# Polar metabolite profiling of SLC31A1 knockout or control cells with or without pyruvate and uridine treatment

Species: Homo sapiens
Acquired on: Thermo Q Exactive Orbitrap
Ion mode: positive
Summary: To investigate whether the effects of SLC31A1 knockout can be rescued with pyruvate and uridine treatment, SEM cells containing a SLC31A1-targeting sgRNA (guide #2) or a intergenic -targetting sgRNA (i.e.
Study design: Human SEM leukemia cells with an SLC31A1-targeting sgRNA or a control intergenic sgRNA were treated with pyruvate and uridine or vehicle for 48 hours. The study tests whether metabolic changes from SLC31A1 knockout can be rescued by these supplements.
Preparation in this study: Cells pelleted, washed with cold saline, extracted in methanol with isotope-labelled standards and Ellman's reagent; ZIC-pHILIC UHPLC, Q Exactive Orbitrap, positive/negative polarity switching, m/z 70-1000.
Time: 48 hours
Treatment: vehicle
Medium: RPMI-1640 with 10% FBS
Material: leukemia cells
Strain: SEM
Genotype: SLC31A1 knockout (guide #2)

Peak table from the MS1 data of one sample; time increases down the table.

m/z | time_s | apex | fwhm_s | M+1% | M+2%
458.874 | 1093 | 6.6e4 | 15 | - | -
670.801 | 1095 | 4.2e5 | 12 | - | -
648.817 | 1095 | 3.5e5 | 12 | - | -
630.781 | 1095 | 3.3e5 | 10 | - | -
330.876 | 1095 | 2.8e5 | 13 | - | -
608.802 | 1095 | 2.7e5 | 15 | - | -
652.764 | 1095 | 2.5e5 | 13 | - | -
754.777 | 1095 | 2.2e5 | 10 | - | -
922.746 | 1095 | 2.1e5 | 10 | - | -
144.921 | 1095 | 2.1e5 | 6 | - | -
838.758 | 1095 | 1.9e5 | 12 | - | -
816.781 | 1095 | 1.9e5 | 10 | - | -
626.835 | 1095 | 1.6e5 | 13 | - | -
776.760 | 1095 | 1.5e5 | 7 | - | -
710.816 | 1095 | 1.1e5 | 15 | - | -
820.728 | 1095 | 9.8e4 | 12 | - | -
944.722 | 1095 | 9.6e4 | 7 | - | -
128.143 | 1095 | 8.2e4 | 56 | - | -
916.736 | 1095 | 7.6e4 | 15 | - | -
442.835 | 1095 | 6.9e4 | 6 | - | -
164.930 | 1095 | 6.1e4 | 10 | - | -
202.180 | 1095 | 6.0e4 | 29 | - | -
331.208 | 1095 | 5.5e4 | 9 | - | -
313.143 | 1095 | 5.5e4 | 30 | - | -
273.167 | 1095 | 5.3e4 | 12 | - | -
314.890 | 1095 | 5.1e4 | 13 | - | -
138.091 | 1095 | 5.0e4 | 24 | - | -
174.076 | 1095 | 4.4e4 | 107 | - | -
524.821 | 1096 | 3.6e5 | 13 | - | -
564.836 | 1096 | 3.5e5 | 13 | - | -
586.819 | 1096 | 3.1e5 | 13 | - | -
546.803 | 1096 | 3.0e5 | 15 | - | -
692.779 | 1096 | 3.0e5 | 13 | - | -
144.921 | 1096 | 2.3e5 | 7 | - | -
144.932 | 1096 | 2.3e5 | 20 | - | -
770.752 | 1096 | 1.0e5 | 15 | - | -
780.712 | 1096 | 9.6e4 | 21 | - | -
90.091 | 1096 | 9.5e4 | 114 | - | -
185.165 | 1096 | 6.1e4 | 6 | - | -
188.092 | 1096 | 5.5e4 | 110 | - | -
